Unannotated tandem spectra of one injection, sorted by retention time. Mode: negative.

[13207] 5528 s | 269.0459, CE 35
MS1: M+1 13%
strong (>30%): 225.199 251.110
medium (5-30%): 149.036 150.913 181.069 182.958 196.964 201.100 211.182 223.153 227.104 241.211 253.058
weak (<5%): 158.953

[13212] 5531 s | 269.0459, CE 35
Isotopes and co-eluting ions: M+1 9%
strong (>30%): 225.187
medium (5-30%): 149.027 150.966 181.108 183.055 197.071 201.046 209.072 223.107 226.195 227.040 251.217
weak (<5%): 207.159 213.071

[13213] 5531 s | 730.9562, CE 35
strong (>30%): 293.259 331.065 369.030 381.332 451.194 519.402 530.926 654.017 712.177 713.533
medium (5-30%): 398.340 480.960 544.165 670.556

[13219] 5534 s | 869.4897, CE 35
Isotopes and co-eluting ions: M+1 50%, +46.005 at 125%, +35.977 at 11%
strong (>30%): 277.204 379.274 397.210 591.270 609.326 657.100 675.212
medium (5-30%): 287.145 415.136
weak (<5%): 301.089 443.481 445.037 499.120 608.701

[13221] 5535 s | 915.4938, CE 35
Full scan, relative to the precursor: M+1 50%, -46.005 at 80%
strong (>30%): 329.695 379.865 667.137 690.158 841.366 874.615 897.280 902.224
medium (5-30%): 664.385 749.413 833.558 871.462 873.607 883.793

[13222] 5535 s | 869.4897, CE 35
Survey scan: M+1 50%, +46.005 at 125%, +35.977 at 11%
strong (>30%): 379.326 398.239 592.294 593.196 610.064 611.245 659.108 676.295 677.166
medium (5-30%): 277.267 381.150 399.196 658.009 825.336

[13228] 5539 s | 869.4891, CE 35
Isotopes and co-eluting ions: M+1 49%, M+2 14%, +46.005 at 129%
strong (>30%): 277.325 379.151 397.248 591.257 609.184 657.057 675.151
medium (5-30%): 415.255 443.472
weak (<5%): 287.236 305.009 565.197 825.314

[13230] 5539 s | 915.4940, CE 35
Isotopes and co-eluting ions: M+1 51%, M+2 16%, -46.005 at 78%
strong (>30%): 302.726 477.159 606.836 627.069 657.198 709.674 737.642 845.162 855.850 871.346 872.530 896.858 898.800
medium (5-30%): 567.272

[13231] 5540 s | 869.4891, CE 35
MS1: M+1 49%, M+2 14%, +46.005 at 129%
strong (>30%): 277.014 278.312 379.430 381.236 397.239 398.235 399.279 592.207 593.271 611.314 658.615 677.277 825.471
medium (5-30%): 610.206

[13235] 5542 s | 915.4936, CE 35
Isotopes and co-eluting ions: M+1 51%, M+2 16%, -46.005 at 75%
strong (>30%): 363.164 427.338 453.366 548.552 585.079 731.125 759.426 769.226 769.864 785.418 805.234 829.291 856.635 873.470

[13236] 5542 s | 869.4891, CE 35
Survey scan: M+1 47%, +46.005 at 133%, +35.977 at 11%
strong (>30%): 277.317 379.242 397.255 591.197 609.142 657.191 675.160
medium (5-30%): 305.162 361.220 415.240 656.471 851.439
weak (<5%): 443.367 565.189

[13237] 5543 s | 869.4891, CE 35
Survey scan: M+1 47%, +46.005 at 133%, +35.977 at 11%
strong (>30%): 277.305 379.115 380.067 397.210 591.289 592.295 609.275 610.131 658.062 824.469
medium (5-30%): 398.104 657.005 675.837 676.457

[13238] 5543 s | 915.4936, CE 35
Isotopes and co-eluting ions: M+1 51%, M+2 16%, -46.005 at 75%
strong (>30%): 577.562 593.346 595.312 621.491 640.012 780.974 859.513 873.290 881.241 896.624 898.981
medium (5-30%): 339.271 790.649 800.935

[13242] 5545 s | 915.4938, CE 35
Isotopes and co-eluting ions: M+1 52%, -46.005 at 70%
strong (>30%): 597.429 635.176 869.307 887.257 897.209
medium (5-30%): 609.131 699.514 842.316 867.086 871.410 897.831

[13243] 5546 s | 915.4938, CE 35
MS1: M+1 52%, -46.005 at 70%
strong (>30%): 524.427 584.339 790.715 842.634 870.047 870.908 872.580 888.965 896.024
medium (5-30%): 638.619 760.429 811.223 827.913 854.290

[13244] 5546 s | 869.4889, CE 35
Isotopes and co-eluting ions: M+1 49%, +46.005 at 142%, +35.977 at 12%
strong (>30%): 277.270 379.145 397.176 398.265 591.332 592.283 610.204 657.754 675.983 824.409
medium (5-30%): 380.237 609.282 658.372 676.620

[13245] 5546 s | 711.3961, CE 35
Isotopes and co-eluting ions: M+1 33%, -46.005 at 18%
strong (>30%): 665.169
medium (5-30%): 279.305 281.294
weak (<5%): 277.237 415.333 433.240 651.642

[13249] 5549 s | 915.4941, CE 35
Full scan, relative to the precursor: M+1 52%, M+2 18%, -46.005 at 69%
strong (>30%): 870.066
medium (5-30%): 592.144 678.434 685.191 709.373 807.764 829.410 856.185 868.631 884.861 895.643 898.409
weak (<5%): 488.593 645.069

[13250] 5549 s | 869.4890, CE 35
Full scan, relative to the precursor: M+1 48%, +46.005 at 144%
strong (>30%): 277.235 379.060 397.130 398.219 591.075 592.092 658.108 824.471
medium (5-30%): 380.133 415.330 609.225 610.348 656.898 675.790

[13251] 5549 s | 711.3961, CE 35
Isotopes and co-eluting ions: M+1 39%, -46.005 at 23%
strong (>30%): 665.370
medium (5-30%): 281.297 415.173 433.071 664.740
weak (<5%): 249.095 279.342

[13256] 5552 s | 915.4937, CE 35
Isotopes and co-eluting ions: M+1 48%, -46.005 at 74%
strong (>30%): 514.211 640.597 870.519
medium (5-30%): 404.425 638.165 651.813 660.316 676.664 712.410 848.562

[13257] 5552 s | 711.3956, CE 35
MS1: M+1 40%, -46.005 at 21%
strong (>30%): 665.204
medium (5-30%): 279.268 433.213
weak (<5%): 249.303 281.203 415.179 692.276

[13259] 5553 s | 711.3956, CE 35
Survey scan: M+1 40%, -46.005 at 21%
strong (>30%): 666.273
medium (5-30%): 279.275 281.195 665.483 693.156
weak (<5%): 250.312 280.301 282.126 433.370 447.425 451.402 485.769 694.458

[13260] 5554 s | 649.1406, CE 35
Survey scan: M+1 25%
strong (>30%): 605.218
medium (5-30%): 408.990 551.718 587.529 589.384 591.441 631.544
weak (<5%): 522.577 533.902 549.604 565.268 603.555 607.450 620.806

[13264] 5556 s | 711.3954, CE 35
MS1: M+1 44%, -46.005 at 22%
strong (>30%): 666.107
medium (5-30%): 279.272 281.352 693.297
weak (<5%): 277.331 346.113 368.679 433.077 449.475 459.461 633.352 694.056

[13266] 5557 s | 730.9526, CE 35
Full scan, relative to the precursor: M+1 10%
strong (>30%): 255.117 269.036 331.121 381.063 450.280 531.142 628.331 643.163 686.265 712.668 713.555
medium (5-30%): 323.091 368.884 684.991

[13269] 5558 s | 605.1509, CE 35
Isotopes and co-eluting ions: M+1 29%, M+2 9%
strong (>30%): 269.038 473.233 545.263 563.160
medium (5-30%): 443.177
weak (<5%): 311.221 455.176 587.394

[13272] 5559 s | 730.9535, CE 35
strong (>30%): 218.969 249.171 255.311 280.995 319.924 325.094 331.161 416.290 446.471 560.527 661.943 671.269 712.576 713.529

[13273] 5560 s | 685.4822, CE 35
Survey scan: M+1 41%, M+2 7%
strong (>30%): 255.272 279.228 280.283
medium (5-30%): 256.287 424.242
weak (<5%): 409.289 423.426 429.472 448.247 571.431 602.361 640.111 640.844 667.526

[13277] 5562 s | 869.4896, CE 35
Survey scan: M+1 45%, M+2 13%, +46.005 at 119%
strong (>30%): 379.190 397.268 591.321 609.285 657.102 675.152
medium (5-30%): 287.174 415.205 656.466 825.554 848.771 851.455
weak (<5%): 563.373 773.467

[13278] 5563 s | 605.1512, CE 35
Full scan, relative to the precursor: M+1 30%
strong (>30%): 269.132 473.144 545.145 563.223
medium (5-30%): 311.105
weak (<5%): 443.251 587.340

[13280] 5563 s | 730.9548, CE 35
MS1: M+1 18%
strong (>30%): 219.090 281.027 318.837 325.251 331.237 381.141 531.084 561.106 666.322 670.140 683.924 687.153 713.136 715.348

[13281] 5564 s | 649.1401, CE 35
strong (>30%): 605.104
medium (5-30%): 547.321 603.632 631.224
weak (<5%): 401.372 441.148 533.402 568.351 577.755 587.773 589.776 594.495 602.221 607.221

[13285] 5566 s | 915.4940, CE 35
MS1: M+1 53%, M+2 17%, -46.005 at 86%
strong (>30%): 513.366 543.289 641.205 743.654 855.540 857.452 870.770 878.669 879.675
medium (5-30%): 612.179 757.114 869.840 873.725 897.296

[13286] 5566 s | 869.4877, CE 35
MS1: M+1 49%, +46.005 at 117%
strong (>30%): 277.204 379.224 397.303 591.221 609.137 657.097 675.257
medium (5-30%): 305.058 319.215 414.927 567.402 610.566 717.133 851.511

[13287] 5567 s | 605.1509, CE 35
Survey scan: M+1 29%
strong (>30%): 269.157 473.161 545.170 563.200
medium (5-30%): 311.062 443.272 587.391
weak (<5%): 455.251

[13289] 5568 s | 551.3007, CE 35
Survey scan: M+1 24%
strong (>30%): 431.292 533.531
medium (5-30%): 285.331 413.318 467.395 482.718 483.382 489.589 504.696 505.571 509.358 515.066 523.403 532.675

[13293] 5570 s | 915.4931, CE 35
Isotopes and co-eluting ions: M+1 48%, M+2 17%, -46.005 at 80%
strong (>30%): 296.934 895.356 897.722 898.566
medium (5-30%): 429.481 493.364 573.630 584.181 605.065 827.717 843.296 869.413 871.002

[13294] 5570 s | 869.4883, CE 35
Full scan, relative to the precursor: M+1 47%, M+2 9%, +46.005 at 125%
strong (>30%): 379.210 397.235 591.334 609.103
medium (5-30%): 277.282 304.963 499.107 604.855 618.094 657.164 675.104 753.134 785.073 851.461

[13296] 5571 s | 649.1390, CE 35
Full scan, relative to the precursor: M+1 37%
strong (>30%): 605.249
medium (5-30%): 573.167 587.139 589.653 631.291
weak (<5%): 412.223 469.764 551.541 565.272 588.320 591.641 593.785 603.639 616.516

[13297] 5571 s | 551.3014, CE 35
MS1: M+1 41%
strong (>30%): 431.366 489.722 533.388
medium (5-30%): 413.161 467.127 483.293 491.226 504.896 506.010 507.251
weak (<5%): 285.354 329.266 479.587 515.314

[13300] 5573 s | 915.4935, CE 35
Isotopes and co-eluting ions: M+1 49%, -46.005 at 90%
strong (>30%): 871.029 897.803
medium (5-30%): 268.108 318.183 555.213 574.969 599.186 727.759 758.741 787.860 830.929 839.881 868.880 897.172

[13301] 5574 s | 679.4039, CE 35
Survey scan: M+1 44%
strong (>30%): 211.113 249.188 429.141 447.221 635.273
medium (5-30%): 279.227 415.308 485.237 605.265 619.142 621.444 633.378 660.622 661.597

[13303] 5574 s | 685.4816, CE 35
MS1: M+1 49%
strong (>30%): 279.255 280.299
medium (5-30%): 255.264 256.312 423.388 640.429 668.203
weak (<5%): 397.290 424.434 446.883 448.357 484.291 617.574 669.206

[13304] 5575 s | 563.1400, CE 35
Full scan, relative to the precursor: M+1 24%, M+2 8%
strong (>30%): 269.100
medium (5-30%): 431.149 545.579
weak (<5%): 311.205 443.223 517.175 542.931

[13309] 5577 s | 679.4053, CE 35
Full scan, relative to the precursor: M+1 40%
strong (>30%): 211.216 249.195 429.364 447.287 635.124
medium (5-30%): 399.154 485.145 592.746 621.761 633.112 643.743 660.529 661.608
weak (<5%): 605.445

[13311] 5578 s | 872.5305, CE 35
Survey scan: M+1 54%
strong (>30%): 812.385 826.288
weak (<5%): 356.160 539.130 592.132 767.549 770.365 791.188 817.734 828.199

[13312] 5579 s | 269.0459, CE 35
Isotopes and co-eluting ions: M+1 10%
strong (>30%): 225.167
medium (5-30%): 148.949 151.095 183.000 185.102 197.160 201.047 207.233 226.982 251.276 253.180
weak (<5%): 202.017 241.184 250.236

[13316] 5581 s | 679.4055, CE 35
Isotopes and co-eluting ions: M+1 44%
strong (>30%): 211.219 249.220 429.199 447.247 635.230
medium (5-30%): 279.133 415.316 485.062 605.260 619.543 633.204 634.124 661.110 661.872

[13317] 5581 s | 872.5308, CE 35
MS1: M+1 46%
strong (>30%): 812.398 826.302
weak (<5%): 372.429 675.979 828.849 829.902 853.528 854.448

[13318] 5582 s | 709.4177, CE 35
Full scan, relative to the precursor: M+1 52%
strong (>30%): 277.294 449.370
medium (5-30%): 213.186 235.137 253.273 378.285 431.305 629.328 647.218 649.328 653.078 664.836 690.805 691.806

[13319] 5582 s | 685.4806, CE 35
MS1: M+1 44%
strong (>30%): 279.318 280.344
medium (5-30%): 423.278 639.791
weak (<5%): 227.226 237.288 277.323 424.253 430.204 641.721 650.629 654.028 667.127 668.180

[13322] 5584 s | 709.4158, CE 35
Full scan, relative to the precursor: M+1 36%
strong (>30%): 277.248 449.302
medium (5-30%): 253.223 286.909 387.288 431.205 624.691 634.726 663.461 664.687 665.289 690.755 691.664
weak (<5%): 464.858

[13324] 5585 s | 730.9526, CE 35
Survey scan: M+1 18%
strong (>30%): 219.064 281.062 325.342 331.050 369.191 380.954 431.041 495.048 561.391 657.532 684.356 686.234 712.343 713.416

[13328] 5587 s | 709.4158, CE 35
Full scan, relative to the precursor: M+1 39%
strong (>30%): 277.328 431.255 449.410
medium (5-30%): 253.128 383.652 457.409 493.216 625.319 647.879 663.074 665.198 688.920 690.842 691.618

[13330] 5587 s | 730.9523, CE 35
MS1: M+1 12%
strong (>30%): 219.153 331.045 369.067 381.199 431.051 463.452 481.063 643.609 670.830 684.315 694.764 712.079 713.542
medium (5-30%): 685.256

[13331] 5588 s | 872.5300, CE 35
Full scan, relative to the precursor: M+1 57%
strong (>30%): 812.320 826.294
weak (<5%): 563.379 564.309 738.481 806.602 827.596 828.806 854.398

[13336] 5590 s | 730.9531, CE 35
strong (>30%): 281.006 292.852 325.047 531.001 550.162 644.694 669.975 713.148
medium (5-30%): 279.213 319.046 431.253 645.679 667.139 699.260

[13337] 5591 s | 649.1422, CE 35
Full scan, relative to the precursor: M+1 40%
strong (>30%): 605.224
medium (5-30%): 284.923 565.073 588.593 589.383 604.552 631.392
weak (<5%): 381.156 523.138 553.205 569.484 591.593 593.744 630.746

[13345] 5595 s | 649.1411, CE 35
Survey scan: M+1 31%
strong (>30%): 605.211
medium (5-30%): 587.607 631.611
weak (<5%): 326.358 447.424 483.834 517.352 543.616 558.187 585.375 588.608 591.299 606.998 630.608

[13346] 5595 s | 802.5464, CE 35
strong (>30%): 742.541
medium (5-30%): 756.346
weak (<5%): 279.190 519.918 577.799 670.503 696.381 704.419 738.880 757.617 759.018

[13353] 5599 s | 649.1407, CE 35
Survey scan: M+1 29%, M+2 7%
strong (>30%): 605.369
medium (5-30%): 373.152 478.149 516.792 551.372 586.266 587.590 588.370 595.372 604.742 630.488 631.587
weak (<5%): 507.146 580.890

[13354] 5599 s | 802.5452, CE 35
strong (>30%): 742.488
medium (5-30%): 756.567
weak (<5%): 744.266 782.113 784.812

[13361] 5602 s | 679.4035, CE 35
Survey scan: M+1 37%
strong (>30%): 211.231 249.220 429.224 447.258 635.136 661.536
medium (5-30%): 253.048 279.210 385.329 415.487 593.268 619.326 633.130 637.809

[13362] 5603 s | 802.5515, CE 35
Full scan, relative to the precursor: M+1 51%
strong (>30%): 742.462
medium (5-30%): 734.861 784.041
weak (<5%): 297.184 438.202 472.117 681.396 756.000

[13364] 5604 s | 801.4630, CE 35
strong (>30%): 553.365 561.656 730.359 757.173 758.039
medium (5-30%): 289.156 355.911 445.009 463.187 470.078 637.493 711.543 780.878 783.397

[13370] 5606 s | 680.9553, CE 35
strong (>30%): 211.237 249.205 331.094 381.068 605.588 606.738 621.465 634.097 635.991 662.532
medium (5-30%): 277.058 430.136 447.278 644.144

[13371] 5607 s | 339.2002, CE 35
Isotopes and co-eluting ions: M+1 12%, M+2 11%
strong (>30%): 182.959
medium (5-30%): 183.949 198.089 239.150 275.274 293.191 295.224 321.253
weak (<5%): 169.895 197.051 255.024 271.284 294.280 323.270

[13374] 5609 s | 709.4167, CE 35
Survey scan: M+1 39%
strong (>30%): 277.305 449.342
medium (5-30%): 287.325 431.402 475.375 645.109 649.623 651.379 662.291 663.114 666.634 673.374 690.734 691.767

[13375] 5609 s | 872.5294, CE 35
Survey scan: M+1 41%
strong (>30%): 812.496 826.337
medium (5-30%): 563.999 811.771
weak (<5%): 387.254 542.314 555.330 829.263 836.690 853.924 854.764

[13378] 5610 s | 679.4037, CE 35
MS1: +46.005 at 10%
strong (>30%): 211.138 429.375 447.263 635.068 660.792 661.645
medium (5-30%): 251.226 605.555 631.687 632.487 633.641 635.960 643.588 651.263

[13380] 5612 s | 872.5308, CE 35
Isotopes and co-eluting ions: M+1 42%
strong (>30%): 812.391 826.302
weak (<5%): 632.811 762.818 767.426 780.217 796.009 806.617 810.645

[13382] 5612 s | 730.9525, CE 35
strong (>30%): 281.147 431.227 530.856 687.516 712.934 713.713 729.251
medium (5-30%): 331.211 468.821 528.966 645.675 662.352 684.636 712.070

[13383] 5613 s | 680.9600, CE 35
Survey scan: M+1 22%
strong (>30%): 211.118 249.147 280.957 430.827 447.344 449.362 634.898 636.254 637.252 662.687 663.509
medium (5-30%): 511.405 607.424 619.658

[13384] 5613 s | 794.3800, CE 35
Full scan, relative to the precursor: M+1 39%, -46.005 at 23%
strong (>30%): 537.275 748.331
medium (5-30%): 775.745
weak (<5%): 225.091 313.163 484.783 538.333 543.226 567.361 622.210 653.714 692.677 702.585 734.770

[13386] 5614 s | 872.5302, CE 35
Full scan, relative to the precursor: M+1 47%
strong (>30%): 812.305 826.280
medium (5-30%): 827.014
weak (<5%): 413.497 452.660 767.736 787.230 808.474 828.822 831.942 836.427 853.648

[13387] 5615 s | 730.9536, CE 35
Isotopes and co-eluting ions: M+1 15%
strong (>30%): 268.971 281.068 331.024 381.110 431.094 684.545 713.344
medium (5-30%): 319.166 419.094 477.154 581.039 656.474 669.821 682.004

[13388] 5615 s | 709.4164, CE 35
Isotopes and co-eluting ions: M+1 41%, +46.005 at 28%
strong (>30%): 277.271 431.324 449.438 691.562
medium (5-30%): 213.139 253.135 279.237 457.242 547.428 604.835 645.490 649.688 662.778 665.036

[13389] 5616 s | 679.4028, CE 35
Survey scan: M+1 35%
strong (>30%): 211.186 249.206 447.263 635.074 660.644 661.627
medium (5-30%): 393.007 429.288 599.505 603.237 605.344 617.344 619.101 633.188

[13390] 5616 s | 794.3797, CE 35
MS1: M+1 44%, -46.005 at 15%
strong (>30%): 537.100 748.340
medium (5-30%): 538.279
weak (<5%): 516.695 554.990 557.471 682.748 710.063 729.971 749.244 750.576 774.805 775.769 776.702

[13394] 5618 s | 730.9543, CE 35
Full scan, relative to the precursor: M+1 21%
strong (>30%): 269.097 281.078 331.147 381.117 418.978 431.059 487.299 530.915 662.242 712.050 713.564
medium (5-30%): 468.318 481.020 543.634

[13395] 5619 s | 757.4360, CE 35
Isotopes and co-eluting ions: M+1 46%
strong (>30%): 679.148
medium (5-30%): 431.992 439.737 543.001 554.387 593.631 693.235 698.515 710.942 713.050 723.523 725.144 736.770 739.435

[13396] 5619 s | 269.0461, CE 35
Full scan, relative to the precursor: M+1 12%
strong (>30%): 225.114 251.163
medium (5-30%): 149.031 151.024 159.103 183.017 197.135 201.167 209.198 222.924 224.272 226.202 227.149 241.108

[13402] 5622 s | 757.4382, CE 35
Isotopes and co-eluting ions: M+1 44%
strong (>30%): 679.150
medium (5-30%): 345.268 387.781 452.021 507.456 508.874 542.191 559.525 613.245 639.463 713.177 716.951 739.158
weak (<5%): 474.704

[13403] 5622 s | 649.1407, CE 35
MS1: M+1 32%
strong (>30%): 605.121
medium (5-30%): 561.962 563.264 587.468 591.726 631.232
weak (<5%): 487.528 535.613 569.530 581.053 603.435 605.883 621.211 631.874

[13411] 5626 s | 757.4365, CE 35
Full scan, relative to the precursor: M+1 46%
strong (>30%): 679.117
medium (5-30%): 673.232 701.074 710.827
weak (<5%): 237.219 429.156 447.315 581.053 692.777 702.584 721.632 736.976 738.603 739.571

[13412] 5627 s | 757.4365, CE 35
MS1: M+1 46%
strong (>30%): 680.418 712.523
medium (5-30%): 415.693 495.242 496.663 507.244 508.297 630.505 656.290 674.158 679.339 690.388 714.211 740.516

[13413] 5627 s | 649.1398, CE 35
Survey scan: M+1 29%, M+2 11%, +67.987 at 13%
strong (>30%): 605.292
medium (5-30%): 503.170 548.305 575.525 576.527 586.802 587.683 590.418 591.538 603.561 604.592 630.991 631.768
weak (<5%): 543.774

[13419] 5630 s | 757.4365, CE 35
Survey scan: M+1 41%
strong (>30%): 680.177 712.572 714.426
medium (5-30%): 254.216 260.197 274.983 428.082 643.027 691.009 694.206 711.740 720.180 740.629 741.885

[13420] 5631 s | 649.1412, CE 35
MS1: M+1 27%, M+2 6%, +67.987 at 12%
strong (>30%): 605.289
medium (5-30%): 630.942 631.634
weak (<5%): 353.108 473.375 561.535 563.168 564.292 565.218 573.316 587.552 589.032 603.158 629.281

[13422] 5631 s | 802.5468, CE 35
strong (>30%): 742.465
medium (5-30%): 755.950
weak (<5%): 355.291 782.114

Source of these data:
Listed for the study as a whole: Petroselinum crispum, blank sample
Mass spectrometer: LTQ-FT (Thermo Fisher Scientific)
Sample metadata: treatment: greenhouse grown; tissue: shoot; organism: Petroselinum crispum
Data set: LC-MS analysis of parsley
